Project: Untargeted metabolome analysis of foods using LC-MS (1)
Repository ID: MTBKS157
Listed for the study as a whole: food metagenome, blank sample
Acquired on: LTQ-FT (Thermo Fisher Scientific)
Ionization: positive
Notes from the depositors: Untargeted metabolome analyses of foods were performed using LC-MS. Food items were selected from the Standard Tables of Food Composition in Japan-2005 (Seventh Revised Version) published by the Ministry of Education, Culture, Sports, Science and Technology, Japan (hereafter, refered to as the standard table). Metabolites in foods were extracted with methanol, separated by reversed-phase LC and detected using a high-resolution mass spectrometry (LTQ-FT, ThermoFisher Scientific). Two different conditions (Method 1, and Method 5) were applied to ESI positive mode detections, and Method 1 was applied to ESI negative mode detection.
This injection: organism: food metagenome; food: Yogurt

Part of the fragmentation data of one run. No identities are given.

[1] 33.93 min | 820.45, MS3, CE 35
409.3434:5 437.3177:11 506.2192:8 551.3875:10 591.5333:4 593.6024:6 620.1234:4 620.9653:4 634.5839:13 703.4312:11 706.5400:8 707.4651:5 776.5680:9 784.5374:5 785.4881:11 792.6040:8 802.3994:100 803.4390:44

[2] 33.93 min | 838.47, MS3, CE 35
324.2363:4 437.2960:4 524.3141:3 551.3498:5 638.4300:3 652.3720:2 706.3967:3 776.5538:3 794.6052:3 802.3785:17 803.5187:9 810.4763:4 820.4590:100 821.4539:41

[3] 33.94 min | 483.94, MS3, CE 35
185.2377:9 297.2545:11 312.2261:11 383.3465:7 391.9002:57 396.9665:51 410.8684:56 411.5593:13 419.4212:41 443.4278:100 452.9081:14 457.4238:5 462.1287:15 466.2966:10 475.0490:66 475.8615:15

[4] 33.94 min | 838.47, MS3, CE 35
437.2090:4 551.4609:3 652.4530:3 794.3328:3 802.4847:15 803.5449:6 820.4740:100 821.5394:33

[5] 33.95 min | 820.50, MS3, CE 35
324.3318:6 437.4132:6 551.3266:8 591.4917:6 616.4554:8 620.2806:7 634.5042:24 703.3478:14 704.4425:5 721.5323:6 774.4079:6 776.6537:6 784.4199:7 785.4700:18 790.2785:7 792.5314:14 802.3988:100 803.3582:32

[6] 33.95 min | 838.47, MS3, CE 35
437.2563:5 524.3864:3 551.4557:5 636.2968:3 638.3574:2 652.5838:3 703.3696:4 725.3757:3 776.4035:3 792.9716:3 794.4399:3 802.4078:18 803.4448:11 810.4937:6 820.4788:100 821.5417:49

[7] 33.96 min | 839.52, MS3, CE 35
324.1873:4 437.1842:2 438.2499:5 638.2701:4 639.3524:4 795.5719:6 803.4931:13 804.5178:10 811.5954:4 821.3976:100 822.5042:33

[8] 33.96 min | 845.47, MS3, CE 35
387.4371:11 459.3427:80 464.3596:7 492.5649:10 560.4560:13 585.5924:9 611.5600:10 643.7173:12 644.4095:33 647.4548:9 654.2803:8 661.6436:17 662.4457:78 670.4248:20 680.4633:100 698.5834:50 809.4873:38 827.5754:42

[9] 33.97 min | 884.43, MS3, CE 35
350.8512:2 482.3713:4 498.3038:3 522.1986:4 581.4301:2 599.4626:4 605.5651:2 650.4689:4 651.3536:3 668.5001:4 680.2591:3 686.5071:2 698.5353:13 787.5490:5 822.5410:3 830.4557:9 848.4479:93 866.5287:100

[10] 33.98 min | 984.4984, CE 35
524.2770:6 638.4482:6 704.3855:4 721.4175:6 722.4102:4 739.4153:9 800.4821:11 801.4755:4 802.4521:6 803.4469:9 820.4843:45 821.4735:37 822.4502:9 838.4802:100 839.5140:35 966.4802:15 967.5198:15 968.5502:5

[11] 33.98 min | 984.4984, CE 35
524.4292:4 525.3348:5 639.4931:5 722.4529:7 740.4098:9 801.4617:9 802.5256:4 803.4961:7 804.4471:7 820.6566:10 821.5172:50 822.5050:28 823.5067:4 838.6536:22 839.5139:100 840.5804:20 967.5437:14 968.5167:14

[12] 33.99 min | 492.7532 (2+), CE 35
146.9209:8 411.1425:3 420.3377:4 461.2456:13 462.3304:7 484.1137:35 484.8591:8 524.3261:17 525.4215:12 638.3630:7 639.3951:3 739.4763:3 740.5470:3 820.4902:4 821.5014:7 838.5071:82 839.4783:100 840.5742:14

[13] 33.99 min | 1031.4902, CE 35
459.2137:50 555.3790:5 560.3403:7 573.3221:10 647.0961:5 651.1683:4 662.4290:4 698.4218:6 753.2698:4 771.4218:4 822.3636:4 830.5795:10 845.5734:75 848.5029:58 866.3732:59 884.5339:100 995.5409:25 1013.4417:19

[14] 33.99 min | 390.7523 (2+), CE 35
244.1167:52 341.2952:33 381.8266:2 440.2842:33 537.4088:100 538.5078:2 553.4253:5 634.5622:3

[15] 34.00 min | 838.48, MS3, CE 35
437.3212:6 524.4819:2 551.3650:6 608.3017:2 638.3981:3 652.4872:4 733.5592:2 751.3637:3 793.6665:2 794.5622:2 802.3386:12 803.4788:8 810.5206:4 820.5053:100 821.4819:43

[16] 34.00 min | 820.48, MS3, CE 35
324.1791:4 437.3679:6 454.0642:4 506.0473:5 537.1883:4 551.3691:7 620.2690:6 634.3945:15 636.3716:4 638.4792:6 703.3911:11 757.4938:5 775.8807:5 776.7042:5 785.4791:11 792.5438:4 802.4851:100 803.6135:35

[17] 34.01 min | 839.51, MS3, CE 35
552.4641:6 639.4151:5 653.3018:2 725.4813:2 795.6108:4 803.3896:13 804.5577:8 811.2178:5 821.4177:100 822.5548:37

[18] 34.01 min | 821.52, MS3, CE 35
341.2320:4 437.3608:5 552.4756:13 617.3062:4 621.2333:7 634.6498:5 635.5204:14 655.1005:4 704.3677:9 722.3254:5 775.5408:5 776.4471:4 777.6003:9 785.5161:6 786.3221:9 793.4637:13 803.3969:100 804.4723:33

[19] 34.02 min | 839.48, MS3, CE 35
325.2622:4 438.4426:3 524.2753:4 525.3388:2 551.4581:5 552.3285:2 635.4282:3 652.5268:2 794.4863:4 795.4416:4 802.4615:8 803.4857:23 804.4586:10 810.4677:3 811.2592:5 820.6829:47 821.5076:100 822.4589:50

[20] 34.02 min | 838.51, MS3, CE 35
437.3070:4 551.3283:3 593.1949:3 703.1634:2 725.5586:3 733.7545:2 751.5676:2 777.4058:4 802.3615:16 803.5473:10 810.4055:7 820.5132:100 821.5242:36

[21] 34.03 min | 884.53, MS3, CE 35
537.3182:5 650.3482:5 651.0631:2 668.1096:3 680.4555:4 690.3021:2 698.7768:3 755.4428:3 804.6650:4 821.2958:4 822.3798:7 830.5248:5 840.5225:3 848.4196:90 849.5933:2 856.5159:6 866.4249:100 867.0486:2

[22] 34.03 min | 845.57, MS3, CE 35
413.3871:10 459.3391:78 464.4141:9 465.9989:7 482.3577:6 560.1866:15 567.6326:14 611.3098:7 618.4086:6 644.4070:44 662.4485:100 670.2327:20 680.3586:60 698.2009:35 758.7318:10 801.4213:5 809.4276:36 827.4343:42

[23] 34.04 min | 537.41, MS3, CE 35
197.1931:2 323.2727:56 325.0034:2 341.4669:12 393.3994:6 409.2301:7 422.4211:7 424.4658:9 440.4307:3 509.3760:16 519.4328:100 520.5061:8

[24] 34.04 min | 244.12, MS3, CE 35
129.9404:12 146.9928:100 226.0534:7 227.1649:100

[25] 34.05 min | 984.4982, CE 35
525.4094:4 722.3901:5 723.4750:4 740.4514:9 801.4904:9 802.5359:5 803.5016:6 804.4706:7 820.6906:9 821.4850:48 822.4724:32 823.5306:6 838.6407:23 839.4880:100 840.5005:26 967.5137:15 968.5608:14 969.6349:4

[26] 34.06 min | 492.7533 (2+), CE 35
146.9652:7 347.2581:5 419.9733:3 461.2105:14 462.3533:6 484.1204:40 484.9113:10 524.3153:17 525.3159:9 638.3488:7 639.3976:6 739.4097:4 740.4985:4 820.5124:4 821.4457:6 838.4531:83 839.4907:100 840.5446:13

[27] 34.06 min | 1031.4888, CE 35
459.3031:71 555.4437:9 560.3118:7 573.2731:11 651.2665:5 662.3821:5 680.4248:6 698.4296:8 771.5534:5 809.4719:5 830.4169:11 845.5367:83 848.4519:61 866.4989:74 884.5101:100 977.4310:5 995.5485:24 1013.5088:22

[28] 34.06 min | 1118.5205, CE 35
459.3356:36 560.3130:8 606.2611:7 624.3450:26 642.2754:20 660.3695:37 680.3203:5 737.4323:5 773.3114:4 822.3180:6 845.5154:53 858.4984:7 917.4609:15 935.4886:61 953.4905:75 971.4210:100 1082.5862:38 1100.5513:19

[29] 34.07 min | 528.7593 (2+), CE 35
407.3072:17 448.9818:8 453.9536:9 462.8282:37 466.4017:6 511.1518:10 520.1042:22 591.3802:13 650.4482:14 659.5382:6 660.3414:7 754.4641:27 755.5274:4 811.4389:10 812.8762:5 813.6221:12 924.5639:100 925.6164:27

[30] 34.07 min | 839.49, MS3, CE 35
438.4596:2 552.4963:4 635.4395:2 639.3771:2 653.3856:2 752.5919:3 795.5645:4 803.4254:10 804.3952:9 811.5434:3 821.3665:100 822.5372:32

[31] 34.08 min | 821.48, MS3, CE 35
507.1688:4 525.3871:3 551.4770:6 619.7177:4 634.4301:5 635.4394:12 637.3611:5 639.4164:3 704.1934:10 707.3577:7 775.3164:8 776.3510:3 777.5657:6 785.4075:8 786.4611:12 793.4783:5 803.4248:100 804.4818:26

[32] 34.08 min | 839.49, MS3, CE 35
437.2773:4 438.3169:3 551.4069:3 552.3951:3 653.4229:3 704.4175:3 707.4789:2 724.2988:3 752.4364:3 777.4482:3 795.5809:2 802.3823:4 803.5308:15 804.5072:10 811.6214:5 820.5228:29 821.4666:100 822.4670:38

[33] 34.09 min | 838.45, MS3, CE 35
437.3617:5 551.3881:5 652.4134:2 703.0307:2 785.4310:2 793.6265:3 794.4357:3 802.4872:14 803.5583:6 810.4229:4 820.5018:100 821.4716:32

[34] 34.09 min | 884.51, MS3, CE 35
294.3063:2 583.6133:2 644.5815:3 650.2814:5 651.3516:3 662.2883:3 668.2525:4 680.3767:3 698.5045:9 719.1276:3 822.3749:4 830.5982:11 840.2783:4 848.4156:100 849.2695:6 866.4260:96

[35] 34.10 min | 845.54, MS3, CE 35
387.2793:9 436.9257:8 459.3507:90 463.9870:16 482.2952:8 542.5288:10 549.2455:8 560.5461:13 567.1801:13 585.3782:9 644.4695:24 662.3991:100 670.5269:20 680.4610:96 698.3821:63 783.5566:11 809.3696:29 827.4481:47

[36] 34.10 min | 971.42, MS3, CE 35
585.4576:2 624.3664:4 653.3799:3 662.3945:3 680.6169:2 698.4991:9 737.4089:3 738.4268:3 755.5676:4 773.5833:4 820.5585:2 917.4600:24 927.4413:2 935.4817:100 943.4678:3 952.9117:4 953.5438:46

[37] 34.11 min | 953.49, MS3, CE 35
351.4527:10 436.2859:4 523.3736:6 585.7420:3 624.0816:7 636.2756:5 642.0286:4 680.7029:13 726.9468:4 737.6387:11 738.5161:7 755.3505:12 765.4017:7 899.6442:14 909.6518:21 917.3766:73 925.4681:8 935.5270:100

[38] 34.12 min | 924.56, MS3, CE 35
811.4258:8 896.5337:100 906.7101:3 907.6300:6

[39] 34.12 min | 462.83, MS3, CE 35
223.3478:5 320.3452:2 334.2507:4 348.6284:3 372.2541:20 381.5561:18 392.9342:5 401.3047:12 406.3340:8 414.5087:11 439.9048:12 444.9831:28 448.8672:95 449.5200:10 453.8510:100 454.4914:8

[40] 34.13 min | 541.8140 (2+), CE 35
244.2222:24 440.2929:13 468.9424:4 530.4206:4 532.9077:6 643.3773:27 644.4512:3 821.5226:2 839.5413:100 840.6172:11 867.6064:7

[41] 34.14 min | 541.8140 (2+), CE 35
244.1923:32 245.2322:3 440.2534:15 441.3424:3 468.9906:4 530.3786:3 533.0566:9 643.4733:25 644.5054:8 839.5612:100 840.5283:38 867.5718:6 868.6215:3

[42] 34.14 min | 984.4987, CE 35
525.3370:4 639.3836:4 704.3922:3 722.4740:5 740.4492:8 801.4694:8 803.5304:7 804.4619:7 820.4711:6 821.5386:46 822.4646:28 823.5376:5 838.5092:15 839.5040:100 840.4763:23 950.5112:3 967.5322:14 968.5331:16

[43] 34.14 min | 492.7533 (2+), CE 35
146.9236:6 347.2617:3 448.4533:5 461.2390:15 462.3407:5 484.1370:42 484.8852:7 524.3181:18 525.3344:7 638.3346:8 639.4459:5 739.4587:4 820.5572:4 821.5297:5 822.5152:4 838.5159:100 839.4929:81 840.4861:9

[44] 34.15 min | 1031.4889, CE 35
459.2510:89 460.3016:29 555.3168:9 560.3804:10 573.2887:12 830.3718:9 845.4281:72 846.4971:61 848.3944:60 849.4252:44 866.4323:55 867.4595:48 884.4484:100 885.5298:85 995.4626:27 996.4917:25 1013.4321:15 1014.5071:20

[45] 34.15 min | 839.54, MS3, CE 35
530.2592:9 537.5012:31 589.3754:10 606.5257:19 609.6662:6 624.4389:100 625.5418:4 627.4627:15 643.5095:39 726.5302:16 740.4683:9 742.5898:8 786.4606:24 803.5776:14 804.3746:15 811.5966:30 821.5019:87 822.5429:19

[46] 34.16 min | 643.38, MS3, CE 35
297.4418:4 393.2538:6 410.3536:5 423.4755:5 428.3613:37 431.2300:7 473.4502:5 495.4465:3 512.2925:9 515.5363:7 530.2789:3 543.9293:4 590.4385:12 607.4174:11 608.5438:18 615.6945:13 625.4361:100 626.6909:12

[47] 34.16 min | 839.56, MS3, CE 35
530.5471:8 537.5236:22 606.4707:18 609.3178:6 624.4644:93 625.4885:6 627.4100:10 629.4855:6 643.5135:39 726.5375:8 740.4540:6 742.4716:7 786.4951:15 803.7466:8 804.5977:8 811.5552:33 821.5262:100 822.5040:15

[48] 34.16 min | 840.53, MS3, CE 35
537.4464:32 538.4860:16 606.5211:25 607.4676:10 609.4310:11 624.4368:86 625.4695:49 627.3519:18 643.4223:38 644.6138:18 786.4491:21 803.5853:12 804.6062:13 811.5690:29 812.6584:21 821.5143:100 822.5449:61 823.4330:10

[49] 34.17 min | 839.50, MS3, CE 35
438.4096:3 551.3362:4 552.4695:5 635.5108:2 639.4247:2 653.4449:3 704.5128:4 752.3582:2 795.5217:3 803.3663:12 804.5496:11 811.4779:4 820.5142:8 821.5307:100 822.5800:40

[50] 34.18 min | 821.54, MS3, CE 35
438.3380:3 507.2106:4 552.3228:3 620.4445:3 621.4928:3 634.3038:5 635.3577:11 639.5224:3 704.2988:11 759.5563:4 775.4264:3 776.3206:4 777.4785:6 785.2323:6 786.4112:12 793.4760:10 803.4637:100 804.4318:41

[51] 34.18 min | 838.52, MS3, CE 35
324.2576:3 437.4009:3 524.1744:3 551.3500:9 620.3718:2 652.2711:2 703.2900:3 706.4633:3 725.3745:2 751.4467:2 792.4857:4 794.4263:3 802.3926:9 803.6519:9 808.3899:2 810.4716:4 820.4600:100 821.5269:36

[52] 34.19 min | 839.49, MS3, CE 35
524.5554:2 551.3835:3 552.5334:3 653.4095:2 704.4605:3 707.6428:2 776.5174:3 777.4521:3 802.6304:6 803.4890:16 804.5278:10 810.6377:2 811.3853:4 820.4796:39 821.4759:100 822.5241:35

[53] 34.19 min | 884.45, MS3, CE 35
369.4250:3 498.3976:2 650.5182:3 651.2852:4 668.5289:3 680.2524:8 686.3969:4 698.4071:7 822.5061:4 830.5095:11 840.5961:4 848.4860:78 849.3421:2 856.3643:4 866.4975:100

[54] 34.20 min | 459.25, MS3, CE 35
171.0897:4 181.0610:12 186.9751:4 199.0714:20 215.0676:11 225.0780:4 243.2377:5 261.1487:100 294.1794:71 309.9546:3 312.1840:57 328.1125:3 330.3235:5 362.1818:9 372.2533:5 413.4502:4 423.4018:3 441.2970:38

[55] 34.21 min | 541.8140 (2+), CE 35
244.1987:27 440.2899:14 468.7192:3 530.4473:4 533.0705:8 553.3924:2 643.4090:27 644.3878:3 821.6495:2 839.5507:100 840.6716:11 867.5715:7

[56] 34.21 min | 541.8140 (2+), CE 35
244.1766:34 245.1780:2 440.2975:17 441.2809:3 468.9943:4 530.3668:4 533.0566:9 553.4969:3 643.4380:31 644.4477:9 839.5447:100 840.5471:43 867.5443:9 868.6209:3

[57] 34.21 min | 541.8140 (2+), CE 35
244.1171:37 245.2054:5 440.3126:20 441.3205:5 469.0422:4 530.3972:4 533.1578:12 534.0497:2 553.3913:3 643.4228:35 644.4341:14 645.5341:2 839.5881:100 840.5610:56 841.5748:12 867.5271:7 868.5454:3

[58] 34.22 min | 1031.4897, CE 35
459.2647:92 460.3937:18 560.3958:11 573.3274:15 830.5352:9 831.4728:10 845.4962:100 846.5416:52 848.4332:69 849.4591:47 866.4454:64 867.4329:44 884.4387:98 885.4998:60 995.4628:24 996.4253:19 1013.5009:19 1014.5200:18

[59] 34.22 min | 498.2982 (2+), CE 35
244.0930:36 425.3990:3 440.2316:10 489.4564:100 539.4689:7 556.4512:9 734.6873:12 735.5523:37 736.5981:7 752.4814:86 753.5556:11

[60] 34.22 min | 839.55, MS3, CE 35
530.5438:7 537.4438:31 565.4927:6 589.4523:6 606.4084:28 624.5040:88 627.5088:10 643.5320:39 726.4075:10 740.5363:7 742.6143:6 780.4619:6 786.4670:13 804.0443:12 804.7397:8 811.5798:35 821.5280:100 822.5778:15

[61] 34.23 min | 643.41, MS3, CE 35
300.0070:5 393.4017:10 396.0920:7 410.2355:8 428.3152:59 495.2502:5 512.4485:11 532.3021:7 544.3820:9 566.1168:6 580.5173:8 584.5630:10 589.5843:6 590.5569:15 607.3938:19 608.4726:11 615.5359:14 625.4317:100

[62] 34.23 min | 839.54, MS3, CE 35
530.4545:9 537.4672:34 589.4083:8 606.4388:19 624.4684:72 625.4859:13 627.5297:18 643.4974:42 726.5895:16 740.4313:8 742.5759:7 780.4651:7 786.6481:13 803.6434:12 804.6279:8 811.6442:34 821.5372:100 822.5649:17

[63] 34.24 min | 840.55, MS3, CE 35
530.3173:8 537.5483:28 538.4266:17 606.4864:18 624.4204:67 625.4684:71 627.0755:17 628.1183:14 643.4235:44 644.5898:22 726.5507:14 741.5670:11 804.6346:14 811.6263:26 812.6434:11 821.5043:100 822.5184:82 823.3572:11

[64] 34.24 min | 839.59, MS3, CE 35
530.4868:11 537.3896:28 589.5110:6 606.4362:24 624.4457:93 625.4544:11 627.5016:14 643.4431:39 726.5013:15 742.5272:9 780.4721:7 786.4611:19 794.4919:6 803.5894:12 804.4869:11 811.6245:33 821.4802:100 822.5673:26

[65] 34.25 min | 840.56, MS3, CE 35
512.0566:10 537.3912:36 538.5261:29 606.3981:21 607.5673:21 624.4271:64 625.4784:70 627.3976:11 643.5294:48 644.4882:16 787.0984:16 787.7200:10 804.6013:16 811.5717:14 812.5468:33 821.4998:46 822.5285:100 823.4728:18

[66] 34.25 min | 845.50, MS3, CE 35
260.8044:8 312.2221:12 351.0364:28 395.3610:10 419.8175:16 459.3337:100 492.2548:9 510.2335:9 520.2325:19 542.2527:12 611.4158:36 618.4225:15 636.4964:43 644.5587:35 680.5406:85 698.4968:72 809.2759:8 827.5600:39

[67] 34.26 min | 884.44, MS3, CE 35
464.5490:2 529.8491:5 547.7567:5 601.5673:3 614.1865:3 650.5232:6 680.6008:7 698.3782:5 711.7430:5 735.7159:4 761.6577:3 804.4698:3 812.5778:3 830.5203:10 848.4325:83 849.3431:6 865.9522:16 866.5784:100

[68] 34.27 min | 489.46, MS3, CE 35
147.1146:3 227.1716:7 244.1633:100 245.2473:3 304.3369:3 402.6161:5 407.4697:11 416.3634:32 417.4585:3 422.1575:3 425.2472:7 440.3439:29 466.6213:5 480.3216:16 480.9619:10

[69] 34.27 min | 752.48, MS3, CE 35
522.3209:6 537.4738:7 556.4465:2 707.7027:2 716.8383:4 717.5913:6 722.5934:2 734.5030:75 735.4500:100

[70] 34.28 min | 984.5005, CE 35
437.2727:3 524.3983:6 551.4221:4 638.3800:6 703.3706:3 704.4164:3 721.4155:7 739.5077:7 800.5040:9 802.4128:9 803.4105:7 810.5588:3 820.4812:51 821.5682:19 838.4365:100 949.4651:3 966.5098:15 967.4611:11

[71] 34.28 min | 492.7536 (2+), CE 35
147.0450:5 347.2038:2 411.0380:2 419.7687:3 439.1100:4 447.9745:3 461.2605:12 475.2751:2 483.9490:20 524.3813:15 638.3837:6 739.4935:4 820.5009:4 821.4290:2 838.4839:100

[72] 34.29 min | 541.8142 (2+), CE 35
244.1953:26 440.2858:13 469.0169:3 530.3975:4 533.0637:8 553.3539:2 643.4798:28 821.4858:2 839.5396:100 840.5508:9 867.5186:6

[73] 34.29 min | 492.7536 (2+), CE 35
146.9997:5 347.1715:2 461.2281:13 483.8193:17 484.5069:15 524.3492:18 525.3637:3 638.3727:9 739.4048:4 820.5309:4 821.5237:3 838.4445:100 839.5352:32

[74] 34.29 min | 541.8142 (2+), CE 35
244.1264:30 440.2902:18 441.3096:3 468.9000:3 524.3919:2 530.3702:4 533.0716:9 643.4357:32 644.5466:10 821.5820:2 822.6541:2 839.5827:100 840.5715:34 841.5504:2 867.4881:7 868.4734:4
